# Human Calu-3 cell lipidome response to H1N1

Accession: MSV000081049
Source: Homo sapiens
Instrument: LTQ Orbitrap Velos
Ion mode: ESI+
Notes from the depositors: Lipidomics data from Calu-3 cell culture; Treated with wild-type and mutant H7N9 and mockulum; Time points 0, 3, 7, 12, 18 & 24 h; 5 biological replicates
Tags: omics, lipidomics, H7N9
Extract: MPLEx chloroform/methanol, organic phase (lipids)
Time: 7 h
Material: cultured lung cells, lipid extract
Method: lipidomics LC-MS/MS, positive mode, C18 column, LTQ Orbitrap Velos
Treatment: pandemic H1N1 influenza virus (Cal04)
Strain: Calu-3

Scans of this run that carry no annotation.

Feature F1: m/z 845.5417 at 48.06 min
mass 184.034 | i 7; mass 221.997 | i 11; mass 459.155 | i 19; mass 490.276 | i 12; mass 504.508 | i 8; mass 505.316 | i 7; mass 507.285 | i 16; mass 508.224 | i 25; mass 522.550 | i 5; mass 560.428 | i 6
mass 564.451 | i 6; mass 585.582 | i 13; mass 586.575 | i 100; mass 628.398 | i 7; mass 647.539 | i 10; mass 661.709 | i 62; mass 726.526 | i 26; mass 745.466 | i 19; mass 759.740 | i 6; mass 787.538 | i 9
mass 828.580 | i 74; mass 829.474 | i 6

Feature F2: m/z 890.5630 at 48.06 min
mass 184.070 | i 7; mass 286.986 | i 100; mass 287.989 | i 14; mass 292.732 | i 2; mass 333.253 | i 2; mass 769.015 | i 2; mass 803.541 | i 5; mass 851.242 | i 3

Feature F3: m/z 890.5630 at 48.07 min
mass 287.054 | i 100; mass 287.968 | i 18; mass 518.781 | i 4; mass 557.029 | i 4; mass 566.372 | i 5; mass 592.394 | i 5; mass 609.551 | i 8; mass 626.601 | i 5; mass 648.456 | i 7; mass 672.288 | i 10
mass 744.793 | i 6; mass 772.385 | i 5; mass 803.653 | i 16; mass 805.653 | i 5; mass 830.606 | i 8; mass 831.630 | i 8; mass 834.483 | i 8; mass 847.896 | i 7; mass 853.794 | i 4; mass 858.801 | i 4
mass 872.511 | i 17; mass 884.259 | i 5

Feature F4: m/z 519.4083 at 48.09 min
mass 182.967 | i 5; mass 212.118 | i 5; mass 265.156 | i 5; mass 310.905 | i 12; mass 327.739 | i 9; mass 349.375 | i 5; mass 369.191 | i 7; mass 413.141 | i 15; mass 416.865 | i 6; mass 447.309 | i 7
mass 457.495 | i 10; mass 459.272 | i 34; mass 461.230 | i 9; mass 464.223 | i 7; mass 467.397 | i 6; mass 475.846 | i 9; mass 483.339 | i 9; mass 501.388 | i 100; mass 502.298 | i 22; mass 503.032 | i 24
mass 505.225 | i 9; mass 511.415 | i 8

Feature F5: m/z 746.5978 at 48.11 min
mass 184.066 | i 100; mass 340.023 | i 5; mass 415.294 | i 4; mass 433.326 | i 22; mass 434.154 | i 4; mass 449.492 | i 4; mass 452.148 | i 4; mass 461.323 | i 9; mass 462.287 | i 6; mass 505.544 | i 4
mass 579.026 | i 4; mass 622.493 | i 5; mass 641.522 | i 6; mass 648.880 | i 5; mass 657.867 | i 6; mass 659.513 | i 5; mass 670.419 | i 5; mass 710.817 | i 6; mass 715.715 | i 4; mass 727.410 | i 7
mass 728.769 | i 27; mass 746.596 | i 59

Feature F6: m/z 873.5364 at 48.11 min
mass 105.989 | i 3; mass 139.082 | i 3; mass 157.043 | i 4; mass 182.852 | i 4; mass 184.071 | i 100; mass 185.074 | i 11; mass 192.155 | i 4; mass 212.980 | i 3; mass 243.747 | i 4; mass 283.015 | i 18
mass 284.017 | i 8; mass 287.231 | i 4; mass 327.284 | i 7; mass 343.257 | i 6; mass 364.870 | i 4; mass 392.987 | i 4; mass 407.759 | i 3; mass 433.286 | i 4; mass 454.473 | i 4; mass 558.015 | i 3
mass 590.400 | i 4; mass 640.184 | i 4

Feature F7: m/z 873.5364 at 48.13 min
mass 184.016 | i 8; mass 343.337 | i 6; mass 405.397 | i 5; mass 505.210 | i 5; mass 551.194 | i 5; mass 569.310 | i 5; mass 588.469 | i 5; mass 589.286 | i 6; mass 590.620 | i 5; mass 611.932 | i 6
mass 612.935 | i 10; mass 613.587 | i 100; mass 643.392 | i 4; mass 671.917 | i 9; mass 688.797 | i 21; mass 691.534 | i 5; mass 785.566 | i 6; mass 792.704 | i 5; mass 813.720 | i 7; mass 855.779 | i 14
mass 856.589 | i 19; mass 864.152 | i 5

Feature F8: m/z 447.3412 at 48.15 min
mass 85.100 | i 8; mass 99.070 | i 7; mass 141.087 | i 45; mass 148.972 | i 6; mass 289.075 | i 100; mass 307.143 | i 14

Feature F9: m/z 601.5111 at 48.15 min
mass 91.053 | i 10; mass 93.069 | i 26; mass 95.084 | i 68; mass 97.100 | i 19; mass 105.068 | i 8; mass 107.084 | i 24; mass 109.100 | i 42; mass 119.084 | i 10; mass 121.100 | i 37; mass 123.115 | i 26
mass 133.099 | i 14; mass 135.115 | i 29; mass 137.131 | i 8; mass 147.115 | i 8; mass 149.130 | i 16; mass 161.130 | i 8; mass 163.146 | i 10; mass 239.233 | i 9; mass 265.250 | i 11; mass 313.269 | i 40
mass 339.284 | i 19; mass 601.510 | i 100

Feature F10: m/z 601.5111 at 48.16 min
mass 133.167 | i 4; mass 161.170 | i 2; mass 163.150 | i 6; mass 187.191 | i 3; mass 203.132 | i 3; mass 215.246 | i 3; mass 239.178 | i 3; mass 247.235 | i 3; mass 263.256 | i 9; mass 271.255 | i 8
mass 313.355 | i 100; mass 317.378 | i 3; mass 319.282 | i 8; mass 339.312 | i 69; mass 345.323 | i 21; mass 367.347 | i 4; mass 466.865 | i 4; mass 517.702 | i 2; mass 527.637 | i 6; mass 545.515 | i 3
mass 580.759 | i 4; mass 583.468 | i 12

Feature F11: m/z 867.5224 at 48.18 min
mass 203.082 | i 1; mass 265.006 | i 1; mass 269.272 | i 1; mass 282.948 | i 39; mass 401.255 | i 3; mass 581.458 | i 1; mass 585.571 | i 100; mass 607.541 | i 80; mass 625.559 | i 14; mass 687.598 | i 2
mass 723.508 | i 1; mass 849.721 | i 1

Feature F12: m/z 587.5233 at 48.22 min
mass 160.099 | i 6; mass 171.118 | i 6; mass 200.100 | i 7; mass 201.126 | i 7; mass 203.066 | i 22; mass 204.130 | i 15; mass 225.259 | i 9; mass 264.268 | i 6; mass 269.164 | i 59; mass 270.177 | i 100
mass 271.183 | i 39; mass 272.267 | i 10; mass 281.285 | i 22; mass 283.303 | i 12; mass 288.325 | i 15; mass 289.267 | i 9; mass 300.252 | i 13; mass 354.315 | i 8; mass 355.327 | i 7; mass 529.227 | i 9
mass 569.488 | i 15; mass 570.480 | i 8

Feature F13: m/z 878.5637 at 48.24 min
mass 198.066 | i 7; mass 207.186 | i 5; mass 489.902 | i 5; mass 532.272 | i 10; mass 552.261 | i 9; mass 554.709 | i 11; mass 604.488 | i 6; mass 614.441 | i 14; mass 618.676 | i 6; mass 651.792 | i 8
mass 654.549 | i 6; mass 660.726 | i 19; mass 693.373 | i 6; mass 695.730 | i 7; mass 726.724 | i 6; mass 737.573 | i 7; mass 780.830 | i 6; mass 793.558 | i 22; mass 818.793 | i 29; mass 819.780 | i 100
mass 820.804 | i 9; mass 860.754 | i 56

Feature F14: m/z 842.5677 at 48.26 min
mass 184.173 | i 50; mass 262.292 | i 18; mass 282.952 | i 25; mass 385.052 | i 22; mass 485.349 | i 27; mass 518.610 | i 45; mass 520.513 | i 23; mass 561.337 | i 29; mass 601.352 | i 34; mass 620.250 | i 26
mass 622.295 | i 28; mass 646.518 | i 22; mass 657.708 | i 97; mass 659.634 | i 18; mass 660.442 | i 22; mass 662.539 | i 45; mass 667.010 | i 26; mass 698.421 | i 20; mass 783.454 | i 100; mass 810.784 | i 18
mass 824.923 | i 52; mass 833.620 | i 34

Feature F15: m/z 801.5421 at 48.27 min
mass 184.136 | i 100; mass 203.137 | i 16; mass 219.183 | i 23; mass 344.354 | i 17; mass 417.383 | i 20; mass 464.332 | i 30; mass 482.510 | i 14; mass 538.084 | i 12; mass 557.442 | i 22; mass 574.286 | i 34
mass 597.580 | i 17; mass 678.650 | i 12; mass 688.668 | i 9; mass 713.850 | i 17; mass 730.564 | i 24; mass 742.726 | i 23; mass 743.445 | i 19; mass 745.729 | i 25; mass 767.811 | i 19; mass 772.185 | i 10
mass 783.615 | i 60; mass 784.686 | i 75

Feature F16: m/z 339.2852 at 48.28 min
mass 93.069 | i 3; mass 95.084 | i 13; mass 97.064 | i 2; mass 97.100 | i 10; mass 107.084 | i 4; mass 109.100 | i 10; mass 111.079 | i 2; mass 111.115 | i 5; mass 121.100 | i 11; mass 123.115 | i 4
mass 125.094 | i 2; mass 135.115 | i 11; mass 137.131 | i 2; mass 139.110 | i 2; mass 149.130 | i 6; mass 151.146 | i 2; mass 153.125 | i 2; mass 163.146 | i 3; mass 165.161 | i 2; mass 247.239 | i 4
mass 265.249 | i 5; mass 339.285 | i 100

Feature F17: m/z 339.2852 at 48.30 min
mass 107.103 | i 6; mass 109.076 | i 12; mass 121.133 | i 14; mass 123.099 | i 9; mass 135.126 | i 13; mass 137.004 | i 4; mass 139.102 | i 7; mass 149.170 | i 17; mass 163.124 | i 10; mass 165.172 | i 9
mass 169.171 | i 3; mass 177.131 | i 8; mass 193.233 | i 3; mass 205.139 | i 3; mass 247.211 | i 51; mass 251.119 | i 3; mass 265.306 | i 100; mass 266.253 | i 4; mass 279.139 | i 3; mass 303.311 | i 9
mass 321.316 | i 19; mass 322.347 | i 10

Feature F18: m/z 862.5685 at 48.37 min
mass 184.003 | i 8; mass 237.941 | i 19; mass 278.900 | i 10; mass 476.034 | i 5; mass 481.498 | i 5; mass 520.758 | i 11; mass 558.361 | i 34; mass 572.563 | i 6; mass 580.306 | i 19; mass 622.447 | i 5
mass 663.472 | i 10; mass 664.373 | i 7; mass 739.708 | i 6; mass 761.577 | i 16; mass 775.659 | i 14; mass 785.542 | i 8; mass 802.865 | i 7; mass 804.720 | i 13; mass 807.375 | i 10; mass 830.500 | i 7
mass 844.699 | i 100; mass 845.603 | i 8

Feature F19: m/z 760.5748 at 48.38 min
mass 183.990 | i 71; mass 496.319 | i 1; mass 504.237 | i 1; mass 505.263 | i 1; mass 575.484 | i 100; mass 576.450 | i 1; mass 577.562 | i 1; mass 619.638 | i 10; mass 699.637 | i 1; mass 701.518 | i 4
mass 702.467 | i 1; mass 742.643 | i 10; mass 743.564 | i 1

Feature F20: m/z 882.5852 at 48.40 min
mass 184.072 | i 20; mass 283.089 | i 17; mass 299.039 | i 19; mass 343.230 | i 92; mass 453.247 | i 15; mass 567.289 | i 59; mass 579.489 | i 20; mass 597.410 | i 36; mass 622.454 | i 15; mass 623.550 | i 18
mass 625.708 | i 35; mass 641.528 | i 19; mass 697.647 | i 21; mass 721.555 | i 15; mass 739.561 | i 100; mass 820.799 | i 12; mass 822.981 | i 80; mass 823.920 | i 31; mass 841.360 | i 12; mass 846.887 | i 12
mass 864.701 | i 38; mass 865.572 | i 32

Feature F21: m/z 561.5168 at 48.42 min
mass 123.142 | i 20; mass 141.108 | i 26; mass 149.175 | i 15; mass 169.099 | i 20; mass 179.048 | i 15; mass 279.733 | i 13; mass 281.296 | i 57; mass 289.357 | i 31; mass 307.345 | i 23; mass 319.307 | i 37
mass 321.335 | i 34; mass 361.328 | i 15; mass 370.425 | i 12; mass 396.910 | i 18; mass 483.681 | i 24; mass 485.501 | i 21; mass 503.473 | i 26; mass 526.320 | i 13; mass 531.515 | i 17; mass 543.594 | i 100
mass 544.567 | i 51; mass 553.392 | i 31

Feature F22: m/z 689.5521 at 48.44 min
mass 184.077 | i 100; mass 241.201 | i 5; mass 297.287 | i 12; mass 317.357 | i 4; mass 330.664 | i 10; mass 348.336 | i 4; mass 350.212 | i 5; mass 351.248 | i 5; mass 367.190 | i 5; mass 369.801 | i 5
mass 401.245 | i 4; mass 419.422 | i 9; mass 553.791 | i 15; mass 559.634 | i 8; mass 591.515 | i 5; mass 601.763 | i 12; mass 631.523 | i 7; mass 633.589 | i 4; mass 634.285 | i 7; mass 646.503 | i 18
mass 653.573 | i 12; mass 673.023 | i 7

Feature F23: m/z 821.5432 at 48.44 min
mass 97.079 | i 3; mass 120.964 | i 3; mass 169.861 | i 2; mass 184.071 | i 100; mass 185.074 | i 11; mass 195.000 | i 4; mass 200.959 | i 2; mass 313.264 | i 2; mass 339.283 | i 7; mass 363.285 | i 3
mass 433.228 | i 4; mass 441.231 | i 4; mass 455.354 | i 2; mass 457.234 | i 3; mass 459.240 | i 14; mass 465.226 | i 3; mass 483.241 | i 22; mass 485.261 | i 3; mass 509.262 | i 4; mass 753.142 | i 3
mass 788.190 | i 3; mass 803.498 | i 3

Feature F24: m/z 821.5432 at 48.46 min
mass 184.041 | i 16; mass 441.364 | i 8; mass 459.288 | i 26; mass 465.404 | i 28; mass 483.338 | i 59; mass 485.383 | i 10; mass 520.375 | i 9; mass 548.725 | i 6; mass 549.529 | i 10; mass 561.512 | i 10
mass 648.857 | i 9; mass 663.786 | i 6; mass 716.580 | i 6; mass 731.750 | i 8; mass 736.275 | i 9; mass 747.873 | i 10; mass 761.824 | i 16; mass 762.759 | i 36; mass 777.472 | i 7; mass 780.186 | i 9
mass 789.747 | i 7; mass 803.618 | i 100

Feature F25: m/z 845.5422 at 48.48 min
mass 260.878 | i 4; mass 269.158 | i 6; mass 283.076 | i 10; mass 287.171 | i 2; mass 385.246 | i 2; mass 441.137 | i 3; mass 459.404 | i 4; mass 461.348 | i 3; mass 503.468 | i 2; mass 505.224 | i 12
mass 507.461 | i 6; mass 521.637 | i 3; mass 529.254 | i 4; mass 559.454 | i 5; mass 563.629 | i 6; mass 585.517 | i 100; mass 660.562 | i 3; mass 727.545 | i 4; mass 745.377 | i 3; mass 761.384 | i 3
mass 811.815 | i 4; mass 827.516 | i 11

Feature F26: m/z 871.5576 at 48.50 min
mass 95.084 | i 3; mass 97.100 | i 4; mass 161.083 | i 2; mass 184.070 | i 39; mass 185.074 | i 4; mass 222.273 | i 3; mass 228.996 | i 3; mass 256.890 | i 3; mass 261.033 | i 5; mass 283.014 | i 100
mass 299.867 | i 3; mass 339.189 | i 2; mass 343.255 | i 3; mass 369.272 | i 4; mass 490.103 | i 3; mass 589.510 | i 20; mass 596.631 | i 3; mass 611.535 | i 20; mass 671.767 | i 3; mass 802.477 | i 3

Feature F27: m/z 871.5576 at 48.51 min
mass 265.119 | i 4; mass 282.931 | i 34; mass 369.444 | i 5; mass 485.461 | i 7; mass 487.400 | i 5; mass 507.363 | i 6; mass 573.738 | i 4; mass 585.553 | i 3; mass 588.598 | i 3; mass 589.658 | i 7
mass 611.571 | i 100; mass 612.762 | i 6; mass 629.496 | i 3; mass 686.720 | i 3; mass 812.871 | i 9; mass 853.557 | i 17; mass 854.771 | i 6

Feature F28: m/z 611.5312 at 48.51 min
mass 91.053 | i 10; mass 93.069 | i 12; mass 95.084 | i 35; mass 97.100 | i 100; mass 105.068 | i 7; mass 107.084 | i 9; mass 109.100 | i 25; mass 111.115 | i 51; mass 117.068 | i 6; mass 119.084 | i 11
mass 121.100 | i 16; mass 123.115 | i 7; mass 125.131 | i 10; mass 131.084 | i 10; mass 133.099 | i 10; mass 135.115 | i 10; mass 221.082 | i 6; mass 269.223 | i 7; mass 286.006 | i 6; mass 287.234 | i 7
mass 355.066 | i 13; mass 356.065 | i 20

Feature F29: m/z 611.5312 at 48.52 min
mass 149.074 | i 11; mass 155.156 | i 11; mass 159.085 | i 11; mass 171.104 | i 19; mass 199.151 | i 11; mass 205.258 | i 17; mass 225.240 | i 14; mass 269.220 | i 76; mass 273.297 | i 11; mass 282.143 | i 13
mass 287.299 | i 27; mass 289.276 | i 36; mass 295.272 | i 12; mass 307.277 | i 100; mass 343.226 | i 11; mass 355.092 | i 33; mass 356.164 | i 43; mass 423.260 | i 12; mass 483.435 | i 11; mass 521.695 | i 12
mass 526.764 | i 14; mass 551.637 | i 15

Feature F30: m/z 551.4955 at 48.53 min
mass 95.084 | i 100; mass 97.100 | i 31; mass 106.899 | i 3; mass 109.100 | i 79; mass 111.115 | i 7; mass 123.115 | i 31; mass 137.130 | i 16; mass 151.836 | i 3; mass 174.212 | i 3; mass 203.843 | i 3
mass 208.165 | i 3; mass 221.221 | i 4; mass 239.233 | i 15; mass 261.985 | i 3; mass 323.383 | i 3; mass 327.073 | i 5; mass 334.179 | i 3; mass 383.136 | i 18; mass 439.197 | i 19; mass 456.299 | i 2
mass 463.744 | i 3; mass 551.496 | i 25

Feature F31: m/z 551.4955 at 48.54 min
mass 123.110 | i 7; mass 151.185 | i 5; mass 215.237 | i 5; mass 221.166 | i 5; mass 239.219 | i 72; mass 257.178 | i 6; mass 267.184 | i 9; mass 295.190 | i 5; mass 296.206 | i 5; mass 439.269 | i 14
mass 469.421 | i 13; mass 477.270 | i 5; mass 491.344 | i 22; mass 493.437 | i 7; mass 495.264 | i 100; mass 515.494 | i 16; mass 516.275 | i 6; mass 521.392 | i 8; mass 533.393 | i 43; mass 534.459 | i 19
mass 542.534 | i 9; mass 546.190 | i 7

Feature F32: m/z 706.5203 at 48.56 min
mass 104.106 | i 1; mass 124.998 | i 2; mass 184.071 | i 100; mass 185.074 | i 21; mass 186.075 | i 10

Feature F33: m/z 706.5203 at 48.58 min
mass 184.046 | i 100; mass 185.011 | i 33; mass 186.104 | i 12; mass 468.310 | i 2; mass 482.458 | i 11; mass 541.327 | i 1; mass 582.499 | i 1; mass 623.458 | i 2; mass 671.577 | i 2; mass 687.702 | i 2
mass 688.592 | i 5; mass 689.523 | i 2; mass 706.511 | i 13

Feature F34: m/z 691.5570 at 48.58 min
mass 124.998 | i 1; mass 184.071 | i 100; mass 185.074 | i 28; mass 186.075 | i 11

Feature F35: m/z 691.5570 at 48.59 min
mass 184.053 | i 100; mass 185.030 | i 39; mass 186.066 | i 7; mass 283.239 | i 4; mass 295.192 | i 14; mass 299.034 | i 10; mass 344.212 | i 5; mass 361.251 | i 16; mass 378.294 | i 5; mass 415.338 | i 6
mass 421.219 | i 7; mass 429.366 | i 7; mass 489.389 | i 9; mass 517.570 | i 7; mass 525.381 | i 7; mass 587.539 | i 6; mass 595.593 | i 6; mass 635.347 | i 10; mass 663.646 | i 14; mass 673.484 | i 75
mass 674.562 | i 12

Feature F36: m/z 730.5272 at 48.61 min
mass 183.973 | i 100; mass 184.779 | i 2; mass 219.242 | i 3; mass 395.053 | i 3; mass 451.335 | i 4; mass 465.469 | i 3; mass 477.016 | i 4; mass 511.143 | i 3; mass 512.294 | i 9; mass 525.614 | i 3
mass 543.519 | i 2; mass 552.441 | i 7; mass 562.267 | i 3; mass 576.639 | i 4; mass 629.514 | i 2; mass 652.430 | i 2; mass 670.714 | i 7; mass 671.712 | i 23; mass 686.610 | i 4; mass 689.703 | i 2
mass 694.533 | i 4; mass 712.564 | i 9

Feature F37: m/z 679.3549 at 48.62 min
mass 165.984 | i 7; mass 184.044 | i 100; mass 184.908 | i 10; mass 309.132 | i 9; mass 325.348 | i 6; mass 338.407 | i 3; mass 462.331 | i 4; mass 468.388 | i 6; mass 483.525 | i 7; mass 488.729 | i 9
mass 505.386 | i 11; mass 529.158 | i 5; mass 563.652 | i 5; mass 567.484 | i 7; mass 621.643 | i 8; mass 623.731 | i 10; mass 635.563 | i 2; mass 636.624 | i 5; mass 660.775 | i 4

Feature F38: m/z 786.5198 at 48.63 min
mass 183.972 | i 100; mass 438.394 | i 2; mass 476.469 | i 2; mass 482.527 | i 3; mass 520.571 | i 2; mass 521.477 | i 2; mass 522.392 | i 6; mass 532.201 | i 2; mass 591.671 | i 2; mass 601.627 | i 51
mass 645.434 | i 3; mass 688.373 | i 2; mass 689.384 | i 2; mass 701.848 | i 7; mass 726.608 | i 5; mass 727.604 | i 23; mass 730.460 | i 5; mass 742.681 | i 2; mass 766.637 | i 3; mass 767.725 | i 3
mass 768.637 | i 33; mass 769.415 | i 4

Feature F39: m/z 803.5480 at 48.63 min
mass 104.106 | i 1; mass 124.998 | i 2; mass 146.980 | i 10; mass 184.071 | i 100; mass 185.074 | i 12; mass 598.483 | i 3; mass 620.462 | i 7

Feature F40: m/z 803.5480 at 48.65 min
mass 184.026 | i 24; mass 283.114 | i 2; mass 369.225 | i 2; mass 384.121 | i 2; mass 417.292 | i 2; mass 451.529 | i 1; mass 494.270 | i 1; mass 522.303 | i 1; mass 574.987 | i 1; mass 598.574 | i 4
mass 619.650 | i 2; mass 620.425 | i 21; mass 631.380 | i 1; mass 698.473 | i 2; mass 705.447 | i 4; mass 715.551 | i 1; mass 743.633 | i 12; mass 744.556 | i 100; mass 745.605 | i 2; mass 760.443 | i 2
mass 785.639 | i 19; mass 786.668 | i 2

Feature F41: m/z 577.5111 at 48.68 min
mass 93.069 | i 4; mass 95.084 | i 55; mass 97.100 | i 22; mass 107.084 | i 5; mass 109.100 | i 37; mass 111.115 | i 9; mass 113.095 | i 3; mass 121.100 | i 11; mass 123.115 | i 17; mass 125.131 | i 3
mass 135.115 | i 14; mass 137.131 | i 9; mass 149.130 | i 8; mass 151.146 | i 6; mass 163.146 | i 4; mass 165.162 | i 4; mass 179.177 | i 1; mass 221.223 | i 3; mass 239.233 | i 14; mass 247.239 | i 7
mass 265.249 | i 20; mass 577.511 | i 100

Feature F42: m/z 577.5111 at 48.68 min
mass 123.127 | i 6; mass 135.089 | i 4; mass 137.142 | i 6; mass 149.085 | i 6; mass 151.038 | i 8; mass 163.167 | i 3; mass 165.131 | i 8; mass 177.131 | i 3; mass 179.168 | i 3; mass 221.218 | i 5
mass 239.152 | i 50; mass 247.221 | i 23; mass 265.191 | i 100; mass 266.194 | i 5; mass 297.371 | i 4; mass 303.349 | i 5; mass 321.279 | i 48; mass 503.525 | i 25; mass 521.501 | i 3; mass 559.561 | i 11
mass 560.484 | i 7; mass 568.728 | i 6

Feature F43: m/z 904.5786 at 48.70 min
mass 287.003 | i 56; mass 405.421 | i 8; mass 583.444 | i 18; mass 603.610 | i 10; mass 624.325 | i 11; mass 640.023 | i 9; mass 701.370 | i 12; mass 736.057 | i 16; mass 756.758 | i 18; mass 758.209 | i 11
mass 764.717 | i 8; mass 807.008 | i 17; mass 817.672 | i 17; mass 819.576 | i 78; mass 834.639 | i 27; mass 844.710 | i 14; mass 845.636 | i 37; mass 846.671 | i 48; mass 860.556 | i 19; mass 872.426 | i 9
mass 886.696 | i 100; mass 887.654 | i 39

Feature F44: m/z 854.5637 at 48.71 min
mass 184.093 | i 98; mass 185.075 | i 9; mass 255.318 | i 46; mass 464.425 | i 10; mass 478.389 | i 9; mass 485.430 | i 12; mass 490.546 | i 10; mass 538.243 | i 9; mass 664.463 | i 16; mass 669.340 | i 19
mass 674.399 | i 8; mass 701.644 | i 13; mass 702.376 | i 8; mass 767.552 | i 25; mass 788.633 | i 9; mass 795.495 | i 58; mass 796.716 | i 15; mass 818.739 | i 17; mass 835.876 | i 8; mass 836.636 | i 100
mass 837.738 | i 46; mass 850.641 | i 9

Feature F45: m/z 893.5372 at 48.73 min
mass 282.967 | i 35; mass 307.331 | i 1; mass 427.386 | i 1; mass 607.318 | i 2; mass 611.538 | i 100; mass 612.295 | i 3; mass 633.548 | i 72; mass 634.766 | i 1; mass 651.550 | i 12; mass 713.599 | i 2
mass 731.525 | i 1; mass 749.576 | i 1; mass 875.560 | i 1; mass 893.542 | i 5

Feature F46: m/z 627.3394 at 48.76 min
mass 91.053 | i 16; mass 93.069 | i 40; mass 95.084 | i 81; mass 97.100 | i 26; mass 105.069 | i 13; mass 107.084 | i 33; mass 109.100 | i 44; mass 111.115 | i 13; mass 119.084 | i 19; mass 121.100 | i 60
mass 123.115 | i 27; mass 133.099 | i 11; mass 135.115 | i 46; mass 147.114 | i 10; mass 149.130 | i 19; mass 159.115 | i 11; mass 161.130 | i 13; mass 163.145 | i 21; mass 177.161 | i 11; mass 205.192 | i 10
mass 265.249 | i 44; mass 339.284 | i 100

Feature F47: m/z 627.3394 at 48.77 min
mass 135.071 | i 2; mass 162.936 | i 2; mass 175.114 | i 3; mass 177.186 | i 2; mass 189.069 | i 2; mass 201.146 | i 2; mass 203.152 | i 3; mass 217.238 | i 2; mass 241.208 | i 2; mass 247.234 | i 2
mass 265.259 | i 6; mass 271.276 | i 9; mass 297.215 | i 3; mass 313.258 | i 6; mass 327.283 | i 2; mass 337.315 | i 5; mass 339.259 | i 100; mass 340.330 | i 3; mass 341.360 | i 5; mass 345.292 | i 17
mass 371.423 | i 2; mass 393.441 | i 4

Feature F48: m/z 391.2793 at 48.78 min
mass 192.225 | i 11; mass 221.037 | i 11; mass 224.201 | i 7; mass 225.144 | i 5; mass 279.204 | i 38; mass 347.306 | i 11; mass 355.154 | i 5; mass 372.382 | i 7; mass 373.326 | i 100; mass 374.052 | i 28

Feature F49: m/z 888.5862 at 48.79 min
mass 184.052 | i 12; mass 185.024 | i 7; mass 244.222 | i 7; mass 261.992 | i 12; mass 287.002 | i 20; mass 372.450 | i 10; mass 407.438 | i 6; mass 505.502 | i 8; mass 625.612 | i 6; mass 628.540 | i 100
mass 705.491 | i 15; mass 726.780 | i 30; mass 742.722 | i 8; mass 786.631 | i 6; mass 793.549 | i 9; mass 801.652 | i 9; mass 803.550 | i 42; mass 829.622 | i 16; mass 840.614 | i 9; mass 843.664 | i 13
mass 844.612 | i 8; mass 870.677 | i 70

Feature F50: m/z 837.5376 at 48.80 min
mass 184.047 | i 21; mass 401.367 | i 4; mass 480.220 | i 4; mass 481.497 | i 6; mass 499.216 | i 6; mass 601.963 | i 4; mass 651.609 | i 8; mass 652.578 | i 25; mass 654.555 | i 6; mass 693.486 | i 5
mass 695.282 | i 5; mass 705.358 | i 4; mass 718.710 | i 4; mass 726.551 | i 6; mass 752.605 | i 14; mass 753.772 | i 7; mass 775.961 | i 8; mass 777.360 | i 11; mass 778.573 | i 55; mass 794.552 | i 7
mass 819.606 | i 100; mass 820.656 | i 20

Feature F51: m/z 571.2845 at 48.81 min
mass 346.043 | i 2; mass 347.037 | i 16; mass 401.101 | i 2; mass 402.105 | i 7; mass 403.099 | i 68; mass 457.164 | i 1; mass 458.166 | i 8; mass 459.161 | i 100; mass 515.221 | i 2

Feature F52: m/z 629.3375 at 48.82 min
mass 175.067 | i 21; mass 190.143 | i 28; mass 192.163 | i 26; mass 218.143 | i 29; mass 241.214 | i 25; mass 248.157 | i 38; mass 256.236 | i 18; mass 291.329 | i 35; mass 302.031 | i 18; mass 314.281 | i 18
mass 322.245 | i 21; mass 339.341 | i 92; mass 340.321 | i 100; mass 341.281 | i 27; mass 345.405 | i 39; mass 346.071 | i 44; mass 354.096 | i 30; mass 371.936 | i 38; mass 377.460 | i 76; mass 411.288 | i 20
mass 504.582 | i 29; mass 611.599 | i 25

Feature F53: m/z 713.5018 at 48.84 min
mass 95.084 | i 17; mass 97.100 | i 6; mass 98.983 | i 10; mass 109.100 | i 13; mass 121.100 | i 8; mass 123.115 | i 7; mass 135.115 | i 8; mass 136.998 | i 12; mass 155.008 | i 100; mass 184.071 | i 17
mass 195.039 | i 7; mass 211.034 | i 62; mass 239.233 | i 8; mass 247.239 | i 5; mass 265.249 | i 12; mass 303.264 | i 5; mass 375.225 | i 22; mass 393.234 | i 5; mass 401.240 | i 9; mass 529.470 | i 10
mass 653.461 | i 5; mass 713.501 | i 86

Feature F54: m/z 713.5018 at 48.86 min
mass 155.002 | i 30; mass 194.988 | i 5; mass 210.959 | i 27; mass 239.215 | i 10; mass 247.233 | i 8; mass 265.209 | i 26; mass 285.311 | i 8; mass 295.297 | i 6; mass 303.217 | i 23; mass 321.313 | i 12
mass 375.224 | i 54; mass 393.249 | i 59; mass 394.295 | i 7; mass 401.292 | i 19; mass 419.302 | i 16; mass 431.316 | i 6; mass 449.336 | i 19; mass 457.300 | i 15; mass 475.347 | i 13; mass 577.537 | i 100
mass 578.636 | i 27; mass 653.558 | i 28

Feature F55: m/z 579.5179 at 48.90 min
mass 93.069 | i 8; mass 95.084 | i 100; mass 96.088 | i 32; mass 97.100 | i 39; mass 98.103 | i 12; mass 107.084 | i 10; mass 109.100 | i 71; mass 110.103 | i 24; mass 111.115 | i 16; mass 121.100 | i 28
mass 122.103 | i 12; mass 123.115 | i 30; mass 124.119 | i 14; mass 135.115 | i 26; mass 136.118 | i 11; mass 137.131 | i 12; mass 149.131 | i 14; mass 239.233 | i 10; mass 240.237 | i 9; mass 265.249 | i 15
mass 266.252 | i 17; mass 579.518 | i 60

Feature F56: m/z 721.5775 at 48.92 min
mass 104.106 | i 1; mass 124.998 | i 4; mass 184.071 | i 100; mass 185.074 | i 5

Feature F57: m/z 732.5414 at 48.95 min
mass 166.129 | i 10; mass 184.059 | i 100; mass 184.983 | i 24; mass 186.130 | i 8; mass 298.368 | i 2; mass 325.189 | i 13; mass 326.237 | i 9; mass 339.814 | i 8; mass 401.329 | i 7; mass 429.377 | i 9
mass 442.336 | i 7; mass 479.690 | i 12; mass 532.697 | i 2; mass 549.498 | i 12; mass 557.727 | i 7; mass 610.360 | i 14; mass 654.776 | i 6; mass 672.695 | i 9; mass 690.366 | i 3; mass 713.689 | i 13
mass 714.603 | i 15

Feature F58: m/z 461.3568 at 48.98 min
mass 99.078 | i 17; mass 113.113 | i 3; mass 141.029 | i 61; mass 149.004 | i 7; mass 155.039 | i 39; mass 167.086 | i 1; mass 289.063 | i 100; mass 301.286 | i 2; mass 303.053 | i 70; mass 307.098 | i 29
mass 317.210 | i 1; mass 321.260 | i 25; mass 443.393 | i 4; mass 444.333 | i 2

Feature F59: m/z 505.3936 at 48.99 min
mass 169.120 | i 9; mass 199.069 | i 8; mass 283.201 | i 13; mass 293.299 | i 7; mass 341.213 | i 9; mass 369.131 | i 11; mass 400.030 | i 8; mass 401.282 | i 10; mass 403.117 | i 9; mass 417.190 | i 7
mass 429.354 | i 21; mass 445.506 | i 14; mass 449.429 | i 10; mass 460.288 | i 7; mass 464.206 | i 8; mass 477.533 | i 17; mass 485.484 | i 7; mass 487.449 | i 100; mass 488.368 | i 59; mass 488.978 | i 11
mass 490.229 | i 7; mass 496.834 | i 77

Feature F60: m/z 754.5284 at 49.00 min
mass 166.017 | i 2; mass 184.026 | i 100; mass 219.118 | i 3; mass 410.312 | i 2; mass 441.183 | i 5; mass 463.415 | i 7; mass 472.103 | i 3; mass 543.355 | i 4; mass 569.710 | i 3; mass 570.454 | i 6
mass 580.503 | i 4; mass 656.643 | i 6; mass 680.524 | i 2; mass 681.382 | i 6; mass 694.418 | i 53; mass 695.508 | i 10; mass 696.120 | i 7; mass 699.497 | i 4; mass 713.397 | i 4; mass 725.644 | i 6
mass 735.540 | i 6; mass 736.563 | i 12
